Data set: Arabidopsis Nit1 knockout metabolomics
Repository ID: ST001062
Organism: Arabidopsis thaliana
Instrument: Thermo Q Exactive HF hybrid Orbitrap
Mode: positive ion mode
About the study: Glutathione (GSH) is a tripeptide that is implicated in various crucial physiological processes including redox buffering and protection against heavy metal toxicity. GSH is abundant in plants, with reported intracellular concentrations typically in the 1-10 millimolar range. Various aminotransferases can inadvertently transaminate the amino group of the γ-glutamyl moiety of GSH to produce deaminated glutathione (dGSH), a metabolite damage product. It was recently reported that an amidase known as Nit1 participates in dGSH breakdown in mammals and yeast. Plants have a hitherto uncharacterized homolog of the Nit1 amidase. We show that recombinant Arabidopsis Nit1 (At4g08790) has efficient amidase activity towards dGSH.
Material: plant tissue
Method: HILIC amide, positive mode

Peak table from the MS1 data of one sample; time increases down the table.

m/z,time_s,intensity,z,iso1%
130.050,4,1.9e6,-,-
88.076,5,3.9e6,-,-
144.982,5,2.8e6,-,-
210.110,5,8.1e5,1,12
88.076,7,3.9e6,-,-
102.128,8,4.0e6,-,-
144.982,8,2.9e6,-,-
92.037,8,1.4e6,1,6
106.050,8,8.2e5,-,-
92.037,11,1.4e6,-,-
61.040,12,1.6e6,-,-
88.076,13,4.0e6,-,-
144.982,17,3.0e6,-,-
92.037,17,1.2e6,-,-
106.050,17,8.3e5,-,-
61.040,18,1.5e6,-,-
122.097,22,7.8e5,-,-
106.050,22,9.1e5,-,-
130.050,26,2.0e6,-,-
102.128,26,4.1e6,-,-
88.076,26,4.0e6,-,-
144.982,27,3.0e6,-,-
146.980,27,1.4e6,-,-
146.064,28,4.1e6,-,-
106.050,30,9.5e5,-,-
84.045,30,8.1e5,-,-
61.040,31,1.5e6,1,1
92.037,31,1.5e6,1,5
61.040,33,1.6e6,-,-
144.982,35,3.0e6,-,-
130.050,35,1.8e6,-,-
130.159,35,1.7e6,-,-
106.050,35,8.8e5,-,-
88.076,36,4.1e6,-,-
88.076,38,3.9e6,-,-
102.128,39,4.1e6,-,-
144.982,39,2.9e6,-,-
61.040,40,1.6e6,-,-
144.982,42,2.9e6,-,-
106.050,42,8.4e5,-,-
88.076,43,3.8e6,-,-
146.980,45,1.4e6,-,-
106.050,47,8.3e5,-,-
116.071,47,8.0e5,-,-
88.076,48,4.0e6,-,-
61.040,48,1.6e6,-,-
146.064,50,4.0e6,-,-
144.982,50,3.1e6,-,-
92.037,50,1.2e6,-,-
106.050,50,8.3e5,-,-
680.481,52,6.3e6,1,47
610.185,52,2.7e6,1,56
708.513,52,9.0e5,1,49
144.982,53,2.5e6,-,-
608.525,53,8.5e5,1,45
106.050,53,8.2e5,-,-
518.369,53,1.8e6,1,29
391.285,53,8.9e5,1,26
92.037,53,8.8e5,-,-
628.195,53,7.9e5,1,52
371.102,54,8.5e5,1,31
279.159,54,5.8e6,1,15
364.270,54,2.1e6,1,19
214.085,54,9.9e5,-,-
347.243,54,9.0e5,-,-
259.191,54,8.7e5,-,-
231.159,55,1.3e6,-,-
205.086,55,8.5e5,-,-
607.292,55,3.9e6,1,39
227.201,55,2.2e6,1,14
267.172,55,1.6e6,1,14
399.251,55,1.3e6,-,-
244.228,55,8.1e5,-,-
146.064,56,3.7e6,-,-
261.134,56,1.4e6,-,-
340.249,56,1.4e6,1,17
263.149,56,9.3e5,-,-
161.079,56,8.7e5,-,-
236.113,57,3.2e6,1,8
230.175,57,1.1e6,-,-
871.574,57,1.1e6,1,56
159.065,57,9.3e5,-,-
277.128,57,8.6e5,-,-
187.127,57,5.8e6,-,-
226.180,57,5.0e6,1,14
228.196,57,2.2e6,1,12
338.342,57,2.1e6,1,24
235.148,57,2.1e6,1,11
244.191,57,1.6e6,1,11
158.154,58,5.5e6,1,10
247.227,58,9.7e5,-,-
223.054,58,4.8e6,1,10
144.982,58,2.9e6,-,-
176.071,58,2.7e6,1,10
192.138,58,1.8e6,1,12
202.144,58,1.3e6,1,9
167.107,58,9.1e5,-,-
239.128,58,5.4e6,1,12
163.075,58,3.9e6,1,9
130.065,58,2.0e6,-,-
217.107,59,3.6e6,1,10
332.280,59,2.0e6,1,22
234.134,59,1.8e6,-,-
179.064,59,1.3e6,-,-
235.154,59,8.5e5,-,-
73.065,60,1.3e6,-,-
422.375,60,1.2e6,1,29
337.199,60,1.1e6,-,-
183.077,60,1.1e6,-,-
197.117,60,1.0e6,1,13
201.066,60,2.3e6,1,14
305.096,60,1.5e6,-,-
61.040,60,1.1e6,-,-
225.149,60,1.1e6,1,13
228.087,60,1.1e6,-,-
291.080,61,3.0e6,-,-
258.134,61,2.1e6,-,-
225.978,61,1.6e6,-,-
189.149,61,1.1e6,-,-
554.515,61,9.3e5,-,-
116.053,61,8.8e5,-,-
107.070,61,1.9e6,1,7
149.060,61,1.5e6,-,-
211.097,61,1.4e6,-,-
248.114,61,1.0e6,-,-
180.160,62,4.9e6,1,8
279.156,62,3.7e6,1,13
272.054,62,3.4e6,1,10
170.100,62,2.7e6,-,-
256.080,62,2.4e6,-,-
239.128,63,4.2e6,1,16
256.154,63,2.6e6,1,19
273.124,63,2.0e6,1,15
279.094,63,1.1e6,1,23
107.070,63,2.5e6,-,-
160.076,63,2.5e6,1,13
453.174,63,2.3e6,-,-
89.060,63,1.9e6,-,-
214.180,63,1.6e6,1,13
146.060,63,1.6e6,-,-
156.084,63,1.3e6,-,-
191.128,63,1.2e6,-,-
258.039,63,8.5e5,-,-
166.144,64,6.1e6,1,7
150.121,64,2.5e6,-,-
297.064,64,1.7e6,-,-
265.141,64,1.6e6,-,-
216.142,64,1.3e6,-,-
183.102,64,1.2e6,-,-
176.071,64,9.7e5,-,-
218.139,64,9.4e5,-,-
200.165,64,1.3e6,-,-
243.995,64,1.3e6,-,-
169.061,64,8.4e5,-,-
88.076,64,3.8e6,-,-
142.123,64,1.4e6,-,-
172.097,64,1.1e6,-,-
102.128,65,4.2e6,-,-
251.186,65,6.5e6,1,12
128.053,65,5.3e6,-,-
240.082,65,3.9e6,-,-
224.108,65,3.1e6,1,13
247.184,65,2.9e6,1,15
138.128,65,2.6e6,1,11
118.065,65,2.0e6,-,-
193.051,66,2.3e6,-,-
237.109,66,1.4e6,-,-
133.068,66,1.3e6,-,-
230.007,66,9.1e5,-,-
205.097,66,1.9e6,-,-
111.092,66,1.6e6,-,-
135.102,67,3.8e6,-,-
200.018,67,2.7e6,-,-
98.060,67,2.1e6,-,-
182.027,67,1.6e6,-,-
115.037,67,1.6e6,-,-
124.112,67,1.3e6,-,-
195.063,67,9.1e5,-,-
71.990,67,6.4e6,-,-
223.093,67,3.4e6,1,6
118.069,67,3.0e6,-,-
215.992,67,2.2e6,-,-
130.065,67,2.0e6,-,-
210.092,67,2.0e6,-,-
226.067,67,1.6e6,-,-
232.120,67,1.2e6,-,-
189.110,67,1.0e6,-,-
117.102,67,9.1e5,-,-
607.292,67,4.7e6,1,43
164.020,67,4.1e6,-,-
172.133,67,3.4e6,1,8
233.168,67,9.1e5,-,-
105.037,67,8.0e5,-,-
80.050,68,4.2e6,-,-
180.069,69,5.9e6,-,-
230.212,69,1.3e6,-,-
92.037,69,1.3e6,-,-
124.076,69,6.7e6,-,-
131.053,69,3.9e6,-,-
103.058,69,1.7e6,-,-
117.091,70,5.4e6,1,7
122.089,70,2.2e6,1,11
116.071,70,2.0e6,1,5
175.133,70,1.6e6,-,-
184.133,70,1.2e6,-,-
260.059,70,1.1e6,-,-
158.118,70,8.7e5,-,-
231.100,70,3.6e6,1,10
89.060,70,3.4e6,-,-
215.126,70,3.3e6,1,10
238.202,70,1.1e6,-,-
216.196,71,4.4e6,1,14
177.095,71,1.3e6,-,-
244.191,71,1.8e6,-,-
124.039,71,1.5e6,-,-
97.076,71,1.3e6,-,-
165.112,71,1.2e6,-,-
205.137,72,4.6e6,1,10
195.124,72,4.3e6,1,10
198.035,72,3.8e6,-,-
161.079,72,3.5e6,1,20
96.081,72,3.4e6,-,-
154.123,72,1.7e6,-,-
182.061,72,1.7e6,-,-
115.058,72,1.6e6,-,-
177.106,72,1.3e6,-,-
186.113,72,1.2e6,-,-
130.086,72,1.2e6,-,-
161.076,72,1.0e6,-,-
143.053,72,1.0e6,-,-
61.040,72,1.0e6,-,-
458.322,72,8.2e5,-,-
88.076,72,5.8e6,-,-
126.091,72,4.6e6,-,-
144.982,72,2.9e6,-,-
123.117,72,2.4e6,-,-
416.066,72,2.0e6,-,-
146.980,72,1.5e6,-,-
169.122,72,1.3e6,-,-
549.416,72,1.1e6,-,-
106.050,72,1.0e6,-,-
107.086,72,1.0e6,-,-
84.045,72,7.9e5,-,-
179.074,72,2.3e6,-,-
321.167,72,1.0e6,-,-
158.096,73,4.4e6,1,13
218.121,73,1.3e6,-,-
65.006,73,1.1e6,-,-
145.120,73,1.1e6,-,-
148.222,73,1.1e6,-,-
221.092,74,5.2e6,1,19
63.998,74,2.7e6,-,-
117.037,74,1.4e6,-,-
75.026,74,1.4e6,-,-
81.034,74,1.3e6,-,-
219.105,74,1.2e6,-,-
103.058,74,8.0e5,-,-
147.061,74,4.7e6,-,-
82.065,74,2.1e6,-,-
245.132,74,2.1e6,-,-
85.011,74,1.7e6,-,-
191.121,74,6.2e6,1,6
149.074,74,4.4e6,-,-
146.550,74,2.2e6,-,-
334.071,75,1.2e6,-,-
210.062,75,1.0e6,-,-
175.087,76,2.8e6,-,-
130.065,76,1.2e6,-,-
152.128,76,5.4e6,-,-
135.102,76,5.2e6,-,-
157.084,76,3.7e6,-,-
792.563,76,2.9e6,1,52
160.076,76,2.1e6,1,15
117.091,76,2.1e6,-,-
615.456,76,9.7e5,-,-
102.055,76,1.4e6,-,-
226.180,77,7.1e6,1,14
585.452,77,2.1e6,1,38
98.060,77,2.1e6,-,-
785.461,77,1.6e6,1,46
103.087,77,1.1e6,-,-
173.081,77,1.1e6,-,-
769.487,77,9.4e5,1,63
149.063,78,5.5e6,1,6
88.076,78,3.7e6,-,-
118.065,78,1.9e6,-,-
104.071,78,9.8e5,-,-
266.070,78,8.5e5,-,-
172.097,79,1.6e6,1,8
236.114,79,1.1e6,1,12
142.086,79,1.4e6,1,8
230.175,80,3.2e6,1,14
212.165,80,2.2e6,1,12
200.128,80,2.9e6,-,-
400.124,80,2.7e6,1,20
381.166,81,2.1e6,-,-
198.149,81,1.8e6,-,-
216.160,81,1.5e6,-,-
282.029,81,9.5e5,-,-
304.082,81,8.3e5,-,-
102.055,82,3.6e6,1,8
114.055,82,3.1e6,-,-
250.003,82,3.1e6,-,-
203.110,82,2.8e6,-,-
135.047,82,2.5e6,-,-
270.009,82,2.3e6,-,-
118.065,82,1.9e6,-,-
204.106,82,1.7e6,-,-
184.133,82,1.2e6,-,-
129.102,82,1.1e6,-,-
207.077,82,8.1e5,-,-
144.066,82,8.1e5,-,-
237.087,82,6.0e6,1,11
142.123,82,5.1e6,-,-
180.069,82,3.9e6,-,-
207.105,82,3.0e6,-,-
252.073,82,2.5e6,-,-
209.081,82,2.2e6,-,-
124.112,82,2.1e6,-,-
224.023,82,2.1e6,-,-
178.036,82,1.9e6,-,-
153.091,82,1.8e6,-,-
98.060,82,1.7e6,-,-
152.107,82,1.6e6,-,-
279.120,82,1.6e6,-,-
165.112,82,1.4e6,-,-
125.096,82,1.3e6,-,-
130.086,82,1.2e6,-,-
107.086,82,1.1e6,-,-
236.023,82,1.1e6,-,-
182.081,82,1.1e6,-,-
226.084,82,9.0e5,-,-
241.118,82,8.0e5,-,-
156.102,82,5.4e6,1,9
335.160,82,3.5e6,-,-
174.113,82,3.1e6,1,16
179.110,82,2.1e6,-,-
116.071,82,2.0e6,-,-
344.053,82,1.7e6,-,-
189.095,82,1.7e6,-,-
212.023,82,1.6e6,-,-
219.077,82,1.4e6,1,12
128.107,82,1.3e6,-,-
252.018,82,1.3e6,-,-
132.102,82,1.2e6,-,-
137.060,82,1.1e6,-,-
333.134,82,1.0e6,-,-
130.050,83,6.0e6,1,6
102.128,83,5.1e6,-,-
321.148,83,4.5e6,-,-
97.040,83,3.6e6,-,-
191.085,83,3.6e6,-,-
266.034,83,3.5e6,-,-
130.159,83,2.4e6,-,-
199.144,83,2.3e6,-,-
251.088,83,2.2e6,-,-
112.039,83,1.5e6,-,-
111.055,83,1.2e6,-,-
139.075,83,1.1e6,-,-
195.992,83,7.9e5,-,-
88.076,83,3.4e6,-,-
159.113,83,2.2e6,-,-
101.079,83,1.4e6,-,-
194.067,83,1.3e6,-,-
60.045,83,1.2e6,-,-
573.489,84,4.3e6,1,38
762.528,84,3.5e6,1,40
192.077,84,2.7e6,-,-
188.092,84,2.5e6,-,-
229.071,84,1.9e6,-,-
575.504,84,1.9e6,1,38
593.187,84,1.8e6,1,38
264.108,84,1.4e6,-,-
764.543,84,1.3e6,1,42
162.058,84,1.2e6,-,-
92.037,84,1.1e6,-,-
63.907,84,1.0e6,-,-
745.501,84,9.6e5,1,42
176.074,84,9.6e5,-,-
122.097,84,9.0e5,-,-
571.473,84,5.5e6,1,41
256.176,84,5.3e6,1,12
760.513,84,4.7e6,1,42
207.065,84,4.1e6,1,10
212.149,84,2.6e6,-,-
579.535,84,2.1e6,1,34
549.488,84,1.7e6,1,46
743.487,84,1.4e6,1,43
631.143,84,1.2e6,1,27
351.108,84,9.9e5,-,-
768.576,84,9.0e5,1,45
214.180,84,8.1e5,-,-
300.202,84,5.8e6,1,14
144.982,84,4.6e6,-,-
283.175,84,1.5e6,1,17
374.145,84,1.1e6,1,22
110.060,84,8.5e5,-,-
354.068,85,2.0e6,1,17
111.055,85,1.0e6,1,12
344.228,86,4.6e6,1,15
